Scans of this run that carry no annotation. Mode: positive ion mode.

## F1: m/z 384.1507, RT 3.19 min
{"mz": [178.071, 179.074, 206.069, 252.108, 253.112],
 "I": [1.00, 0.11, 0.06, 0.45, 0.08]}

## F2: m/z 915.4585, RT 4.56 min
{"mz": [85.025, 141.016, 145.049, 285.184, 379.296, 397.309, 398.314, 399.317, 413.307, 415.321, 416.327],
 "I": [0.04, 0.07, 0.09, 0.07, 0.19, 1.00, 0.43, 0.05, 0.05, 0.63, 0.22]}

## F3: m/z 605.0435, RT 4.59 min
{"mz": [345.058, 389.022, 390.032, 401.003, 405.042, 407.033, 408.038, 419.028, 425.044, 433.028, 437.038, 438.046, 449.039, 461.040, 471.051, 483.056, 484.046, 583.072],
 "I": [0.22, 0.08, 0.07, 0.12, 0.20, 1.00, 0.27, 0.26, 0.09, 0.17, 0.54, 0.11, 0.07, 0.06, 0.07, 0.09, 0.05, 0.08]}

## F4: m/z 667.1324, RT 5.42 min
{"mz": [147.042, 345.060, 346.065, 622.024, 667.129],
 "I": [0.04, 1.00, 0.23, 0.19, 0.08]}

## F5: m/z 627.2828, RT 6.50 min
{"mz": [481.211, 507.236, 539.230, 542.004, 549.244, 567.263, 568.263, 596.264, 599.289, 609.260, 624.032, 625.030, 627.281],
 "I": [0.01, 0.01, 0.01, 0.01, 0.01, 0.12, 0.04, 0.01, 0.01, 0.01, 0.07, 0.01, 1.00]}

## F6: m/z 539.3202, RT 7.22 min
{"mz": [104.106, 339.289, 485.266, 537.331, 539.319],
 "I": [0.10, 0.04, 0.22, 0.09, 1.00]}

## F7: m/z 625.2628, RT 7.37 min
{"mz": [477.988, 540.005, 552.237, 558.016, 581.277, 622.029, 623.032, 625.265],
 "I": [0.05, 0.11, 0.05, 0.04, 0.04, 1.00, 0.25, 0.19]}

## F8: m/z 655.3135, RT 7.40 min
{"mz": [464.231, 494.232, 535.276, 595.292, 596.297, 597.298, 624.293, 627.286, 627.323, 655.314],
 "I": [0.01, 0.01, 0.02, 0.14, 0.05, 0.01, 0.01, 0.02, 0.01, 1.00]}

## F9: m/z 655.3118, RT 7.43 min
{"mz": [584.272, 595.296, 596.292, 597.307, 627.274, 653.295, 655.312],
 "I": [0.05, 0.20, 0.06, 0.05, 0.05, 0.20, 1.00]}

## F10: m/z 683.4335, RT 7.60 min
{"mz": [184.074, 683.435],
 "I": [0.02, 1.00]}

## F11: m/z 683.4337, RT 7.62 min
{"mz": [184.070, 683.436],
 "I": [0.02, 1.00]}

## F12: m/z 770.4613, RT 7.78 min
{"mz": [137.059, 231.176, 249.184, 277.180, 278.182, 295.191, 320.222, 335.258, 336.260, 351.216, 352.219, 611.430, 612.433, 613.437, 629.441, 630.443, 752.447, 770.454],
 "I": [0.23, 0.07, 0.21, 1.00, 0.12, 0.07, 0.07, 0.13, 0.06, 0.13, 0.04, 0.73, 0.29, 0.06, 0.24, 0.10, 0.07, 0.04]}

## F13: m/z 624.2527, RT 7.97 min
{"mz": [477.989, 540.006, 558.015, 605.240, 622.029],
 "I": [0.05, 0.11, 0.04, 0.04, 1.00]}

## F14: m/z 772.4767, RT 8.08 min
{"mz": [137.059, 184.071, 231.174, 249.183, 277.179, 278.184, 295.188, 320.223, 337.274, 338.276, 351.217, 613.445, 614.451, 615.456, 631.457, 632.464, 754.472, 772.473],
 "I": [0.16, 0.04, 0.10, 0.13, 1.00, 0.18, 0.08, 0.09, 0.20, 0.04, 0.23, 0.73, 0.38, 0.09, 0.32, 0.16, 0.10, 0.10]}

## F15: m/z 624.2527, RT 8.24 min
{"mz": [477.989, 540.005, 550.222, 558.017, 564.237, 565.242, 622.029, 624.253],
 "I": [0.04, 0.10, 0.03, 0.03, 0.16, 0.05, 1.00, 0.17]}

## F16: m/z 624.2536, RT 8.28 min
{"mz": [477.989, 540.007, 558.018, 564.239, 622.029, 624.254],
 "I": [0.04, 0.09, 0.04, 0.05, 1.00, 0.05]}

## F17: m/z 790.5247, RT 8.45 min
{"mz": [184.072, 185.076, 790.527],
 "I": [1.00, 0.07, 0.22]}

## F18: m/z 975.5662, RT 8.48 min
{"mz": [333.246, 335.253, 353.267, 644.011, 681.353, 682.339, 697.333, 698.333, 975.566],
 "I": [0.01, 0.01, 0.02, 0.01, 0.02, 0.01, 0.01, 0.01, 1.00]}

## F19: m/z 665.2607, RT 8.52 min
{"mz": [505.226, 515.208, 516.211, 519.243, 520.245, 521.420, 550.248, 577.210, 578.253, 579.256, 580.258, 593.279, 594.283, 605.241, 619.224, 637.271, 638.265, 665.260],
 "I": [0.03, 0.11, 0.06, 0.07, 0.04, 0.08, 0.05, 0.18, 1.00, 0.45, 0.09, 0.08, 0.04, 0.05, 0.06, 0.11, 0.07, 0.72]}

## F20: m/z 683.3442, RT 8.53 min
{"mz": [535.260, 536.277, 563.272, 583.230, 623.284, 623.321, 637.294, 655.325, 681.412, 683.343],
 "I": [0.01, 0.01, 0.01, 0.02, 0.04, 0.07, 0.02, 0.01, 0.01, 1.00]}

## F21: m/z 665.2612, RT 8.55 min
{"mz": [515.207, 516.210, 519.245, 520.239, 521.421, 550.254, 577.208, 578.253, 579.255, 580.259, 593.275, 594.275, 605.237, 606.243, 620.218, 637.267, 638.266, 665.262],
 "I": [0.14, 0.04, 0.06, 0.04, 0.07, 0.07, 0.17, 1.00, 0.48, 0.10, 0.10, 0.04, 0.03, 0.05, 0.04, 0.16, 0.07, 0.67]}

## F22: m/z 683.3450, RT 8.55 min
{"mz": [479.305, 535.265, 561.248, 577.279, 578.289, 579.274, 595.290, 596.266, 609.313, 623.322, 624.296, 637.297, 655.323, 683.345],
 "I": [0.01, 0.03, 0.01, 0.01, 0.02, 0.01, 0.03, 0.03, 0.01, 0.10, 0.05, 0.03, 0.01, 1.00]}

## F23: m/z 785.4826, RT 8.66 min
{"mz": [184.072, 185.071, 491.260, 492.263, 493.267, 535.290, 605.549, 783.464, 785.483],
 "I": [0.17, 0.01, 0.13, 0.03, 0.01, 0.05, 0.01, 0.01, 1.00]}

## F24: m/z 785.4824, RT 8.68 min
{"mz": [121.101, 184.073, 185.076, 307.221, 335.258, 403.286, 491.259, 492.265, 507.255, 519.292, 520.295, 535.289, 536.288, 785.482],
 "I": [0.01, 0.23, 0.02, 0.02, 0.02, 0.01, 0.07, 0.03, 0.05, 0.03, 0.01, 0.03, 0.02, 1.00]}

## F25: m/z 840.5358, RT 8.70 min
{"mz": [184.073, 185.079, 577.517, 785.480, 786.488, 840.540],
 "I": [1.00, 0.05, 0.03, 0.15, 0.05, 0.25]}

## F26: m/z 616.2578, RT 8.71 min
{"mz": [181.119, 269.938, 351.954, 393.972, 413.979, 415.967, 455.986, 477.984, 506.231, 540.004, 543.255, 558.014, 563.240, 572.755, 573.257, 616.254],
 "I": [0.32, 0.32, 0.32, 0.55, 0.49, 0.36, 0.38, 0.52, 0.31, 1.00, 0.57, 0.37, 0.31, 0.87, 0.46, 0.77]}

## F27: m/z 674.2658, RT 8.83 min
{"mz": [539.239, 540.248, 561.222, 562.232, 573.765, 587.257, 587.748, 605.212, 613.241, 631.270, 641.242, 642.241, 674.267],
 "I": [0.44, 0.11, 0.85, 0.23, 0.11, 0.13, 0.20, 0.15, 0.17, 0.15, 0.13, 0.12, 1.00]}

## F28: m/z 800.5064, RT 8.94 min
{"mz": [184.073, 185.074, 186.078, 249.187, 277.178, 278.185, 295.189, 320.226, 613.449, 614.447, 615.445, 659.491, 660.496, 754.463, 755.475, 779.546, 780.537, 800.506],
 "I": [1.00, 0.08, 0.04, 0.11, 0.37, 0.07, 0.04, 0.04, 0.40, 0.13, 0.04, 0.16, 0.08, 0.04, 0.03, 0.07, 0.03, 0.04]}

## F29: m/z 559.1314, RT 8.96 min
{"mz": [223.065, 224.062, 225.048, 226.042, 227.039, 285.006, 286.010, 287.006, 299.060, 300.067, 301.061, 302.059, 355.069, 356.070, 357.070, 358.064, 557.255, 559.130],
 "I": [0.06, 0.03, 0.05, 0.04, 0.04, 0.04, 0.05, 0.06, 0.06, 0.04, 0.05, 0.03, 0.05, 0.04, 0.09, 0.03, 0.02, 1.00]}

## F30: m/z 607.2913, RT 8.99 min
{"mz": [447.209, 460.223, 461.235, 462.245, 477.225, 505.219, 506.275, 519.235, 533.255, 534.258, 535.271, 536.279, 537.283, 550.256, 551.264, 578.251, 579.291, 607.291],
 "I": [0.01, 0.02, 0.01, 0.01, 0.01, 0.01, 0.01, 0.01, 0.14, 0.05, 0.09, 0.03, 0.01, 0.02, 0.01, 0.01, 0.01, 1.00]}

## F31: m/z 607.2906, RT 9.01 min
{"mz": [447.216, 460.233, 461.228, 462.239, 505.224, 506.234, 519.241, 533.253, 534.260, 535.268, 536.274, 537.271, 550.259, 551.265, 578.249, 579.299, 605.417, 607.292],
 "I": [0.01, 0.01, 0.02, 0.01, 0.01, 0.01, 0.01, 0.16, 0.06, 0.12, 0.05, 0.01, 0.02, 0.01, 0.01, 0.01, 0.01, 1.00]}

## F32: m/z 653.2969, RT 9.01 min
{"mz": [493.262, 501.230, 505.259, 537.248, 547.238, 551.267, 563.229, 564.274, 565.275, 566.289, 567.289, 568.296, 593.280, 605.236, 607.254, 623.285, 651.282, 653.297],
 "I": [0.09, 0.05, 0.07, 0.09, 0.05, 0.05, 0.16, 1.00, 0.41, 0.59, 0.19, 0.04, 0.04, 0.04, 0.06, 0.04, 0.69, 0.45]}

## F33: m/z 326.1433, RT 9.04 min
{"mz": [201.093, 209.106, 215.089, 216.115, 222.096, 223.102, 229.084, 230.112, 236.096, 237.101, 238.099, 242.112, 243.103, 244.104, 246.124, 250.109, 251.117, 252.109],
 "I": [0.04, 0.04, 0.08, 0.04, 0.07, 0.10, 0.15, 0.07, 0.16, 0.15, 0.05, 0.06, 0.07, 0.04, 0.07, 0.08, 1.00, 0.13]}

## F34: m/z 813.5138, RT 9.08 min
{"mz": [184.072, 317.210, 333.239, 335.262, 336.262, 497.316, 519.292, 520.297, 521.300, 535.287, 536.293, 651.464, 813.513],
 "I": [0.06, 0.01, 0.01, 0.01, 0.01, 0.01, 0.09, 0.02, 0.01, 0.05, 0.01, 0.01, 1.00]}

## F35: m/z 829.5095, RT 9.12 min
{"mz": [184.072, 313.283, 519.291, 567.440, 571.477, 572.469, 633.365, 703.404, 704.404, 705.407, 743.436, 744.434, 783.470, 784.469, 811.493, 812.506, 813.505, 829.510],
 "I": [0.24, 0.06, 0.14, 0.06, 0.18, 0.06, 0.06, 1.00, 0.38, 0.09, 0.36, 0.15, 0.36, 0.14, 0.11, 0.08, 0.05, 0.44]}

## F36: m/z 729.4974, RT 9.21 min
{"mz": [184.073, 185.074, 571.476, 572.477, 726.484],
 "I": [1.00, 0.06, 0.13, 0.13, 0.04]}

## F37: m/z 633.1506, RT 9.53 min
{"mz": [223.063, 224.065, 225.056, 227.039, 285.011, 286.008, 287.009, 299.061, 300.060, 301.063, 355.070, 356.071, 357.067, 358.069, 361.024, 373.103, 619.290, 633.150],
 "I": [0.10, 0.05, 0.07, 0.04, 0.06, 0.04, 0.04, 0.08, 0.03, 0.10, 0.13, 0.11, 0.17, 0.06, 0.06, 0.03, 0.05, 1.00]}

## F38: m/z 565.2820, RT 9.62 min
{"mz": [271.165, 282.279, 299.196, 310.306, 425.398, 477.226, 492.254, 493.253, 506.263, 519.234, 537.250, 538.256, 539.254, 563.390, 565.281],
 "I": [0.01, 0.02, 0.01, 0.01, 0.02, 0.01, 0.03, 0.02, 0.02, 0.02, 0.15, 0.06, 0.02, 0.03, 1.00]}

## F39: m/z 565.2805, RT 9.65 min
{"mz": [119.087, 131.084, 133.101, 145.101, 159.114, 171.117, 173.132, 175.148, 185.133, 197.134, 198.141, 209.132, 211.147, 338.258, 537.250, 538.255, 563.391, 565.280],
 "I": [0.12, 0.07, 0.07, 0.13, 0.09, 0.11, 0.12, 0.09, 0.09, 0.12, 0.07, 0.07, 0.06, 0.10, 0.14, 0.06, 0.13, 1.00]}

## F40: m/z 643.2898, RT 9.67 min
{"mz": [365.126, 539.260, 640.412, 643.289],
 "I": [0.01, 0.01, 0.02, 1.00]}

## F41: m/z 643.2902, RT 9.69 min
{"mz": [283.265, 365.131, 539.240, 643.290],
 "I": [0.02, 0.02, 0.02, 1.00]}

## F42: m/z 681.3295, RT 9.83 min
{"mz": [493.260, 521.287, 565.285, 566.285, 575.266, 576.264, 579.306, 592.271, 593.308, 594.321, 595.324, 596.328, 621.305, 622.200, 622.315, 635.286, 636.290, 681.328],
 "I": [0.10, 0.10, 0.06, 0.05, 0.07, 0.05, 0.12, 0.04, 0.14, 1.00, 0.41, 0.10, 0.10, 0.07, 0.06, 0.17, 0.10, 0.66]}

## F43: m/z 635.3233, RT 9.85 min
{"mz": [447.221, 459.219, 460.225, 461.232, 462.240, 533.252, 534.261, 535.271, 561.287, 562.290, 563.300, 564.305, 589.277, 590.285, 607.291, 608.298, 633.484, 635.324],
 "I": [0.01, 0.01, 0.01, 0.02, 0.01, 0.02, 0.01, 0.01, 0.24, 0.10, 0.09, 0.03, 0.01, 0.01, 0.03, 0.01, 0.01, 1.00]}

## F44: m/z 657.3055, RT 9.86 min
{"mz": [381.131, 539.245, 657.306],
 "I": [0.03, 0.04, 1.00]}

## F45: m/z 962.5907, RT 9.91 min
{"mz": [681.347, 682.351, 683.364, 684.367, 799.534, 962.591],
 "I": [0.06, 0.01, 0.05, 0.02, 0.01, 1.00]}

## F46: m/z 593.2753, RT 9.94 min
{"mz": [109.104, 451.339, 503.244, 504.249, 549.286, 550.293, 565.235, 565.272, 590.434, 591.417, 593.274],
 "I": [0.05, 0.17, 0.69, 0.22, 0.26, 0.15, 0.05, 0.06, 0.05, 0.07, 1.00]}

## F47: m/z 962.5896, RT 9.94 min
{"mz": [681.341, 683.364, 685.371, 736.534, 737.538, 959.561, 960.564, 962.592],
 "I": [0.05, 0.05, 0.02, 0.03, 0.02, 0.06, 0.03, 1.00]}

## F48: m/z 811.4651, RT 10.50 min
{"mz": [146.977, 184.072, 347.219, 353.266, 573.232, 579.284, 585.449, 586.451, 587.456, 625.515, 808.574, 809.578, 811.466],
 "I": [0.03, 0.16, 0.07, 0.04, 0.07, 0.03, 1.00, 0.32, 0.06, 0.03, 0.05, 0.04, 0.21]}

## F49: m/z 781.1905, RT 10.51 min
{"mz": [184.072, 223.060, 299.060, 355.070, 356.067, 357.067, 359.033, 781.189],
 "I": [1.00, 0.03, 0.05, 0.05, 0.06, 0.08, 0.03, 0.29]}

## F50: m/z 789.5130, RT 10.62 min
{"mz": [184.073, 185.077, 511.286, 533.271, 534.276, 613.482, 614.482, 651.539, 786.597, 787.536, 787.608, 789.512],
 "I": [0.67, 0.06, 0.08, 0.10, 0.03, 0.04, 0.02, 0.02, 0.04, 0.08, 0.04, 1.00]}

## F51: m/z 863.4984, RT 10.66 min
{"mz": [190.904, 375.250, 377.267, 601.260, 603.278, 637.479, 638.482, 639.491, 863.493],
 "I": [0.04, 0.10, 0.08, 0.06, 0.09, 1.00, 0.52, 0.10, 0.28]}

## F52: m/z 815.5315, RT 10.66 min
{"mz": [184.071, 264.267, 519.293, 533.275, 537.300, 639.495, 640.502, 813.557, 815.528],
 "I": [0.04, 0.08, 0.04, 0.07, 0.09, 0.04, 0.05, 0.14, 1.00]}

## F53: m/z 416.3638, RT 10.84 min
{"mz": [123.081, 149.097, 150.067, 151.075, 152.080, 163.074, 164.083, 177.090, 191.106, 192.105, 205.124, 416.366],
 "I": [0.04, 0.04, 0.21, 1.00, 0.19, 0.03, 0.04, 0.05, 0.25, 0.04, 0.06, 0.22]}

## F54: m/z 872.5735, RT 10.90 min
{"mz": [417.245, 533.336, 533.415, 589.477, 649.418, 802.539, 872.577],
 "I": [0.04, 0.04, 0.05, 0.03, 0.03, 0.03, 1.00]}

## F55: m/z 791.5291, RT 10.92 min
{"mz": [164.007, 184.073, 185.079, 190.901, 511.285, 512.262, 535.286, 536.288, 615.490, 616.505, 627.532, 649.526, 747.498, 789.563, 791.527],
 "I": [0.03, 0.09, 0.03, 0.01, 0.09, 0.01, 0.09, 0.02, 0.04, 0.01, 0.01, 0.02, 0.01, 0.01, 1.00]}

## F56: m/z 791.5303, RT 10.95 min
{"mz": [184.074, 186.079, 337.277, 511.288, 512.289, 519.291, 535.289, 536.292, 615.489, 616.499, 649.512, 650.510, 657.513, 747.499, 789.552, 791.529],
 "I": [0.09, 0.01, 0.02, 0.09, 0.02, 0.02, 0.12, 0.05, 0.03, 0.02, 0.02, 0.02, 0.02, 0.02, 0.06, 1.00]}

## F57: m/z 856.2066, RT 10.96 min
{"mz": [223.064, 285.005, 299.061, 300.060, 337.271, 339.291, 355.068, 356.070, 357.067, 358.072, 359.034, 360.027, 361.025, 373.101, 374.103, 431.083, 853.732, 856.209],
 "I": [0.12, 0.12, 0.13, 0.14, 0.10, 0.11, 0.33, 0.22, 0.31, 0.14, 0.10, 0.16, 0.13, 0.19, 0.12, 0.14, 0.10, 1.00]}

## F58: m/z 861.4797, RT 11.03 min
{"mz": [583.196, 583.253, 584.248, 605.238, 606.242, 607.239, 861.478],
 "I": [0.01, 0.08, 0.02, 0.05, 0.02, 0.01, 1.00]}

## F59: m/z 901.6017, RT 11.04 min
{"mz": [117.086, 591.371, 649.412, 707.454, 901.597],
 "I": [0.03, 0.02, 0.03, 0.04, 1.00]}

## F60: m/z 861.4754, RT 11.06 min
{"mz": [270.985, 583.254, 584.256, 585.253, 605.236, 606.238, 607.246, 859.620, 861.477],
 "I": [0.01, 0.07, 0.03, 0.01, 0.05, 0.02, 0.02, 0.01, 1.00]}

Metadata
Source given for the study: food metagenome
Mass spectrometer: maXis
Preparation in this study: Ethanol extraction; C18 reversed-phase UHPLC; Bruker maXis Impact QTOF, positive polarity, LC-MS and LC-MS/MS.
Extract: ethanol
Method: C18 RP-UHPLC, maXis Impact, positive mode
Setting: New York food
Food: spinach salad
Material: food
Project: UrbanizationGradient Foods
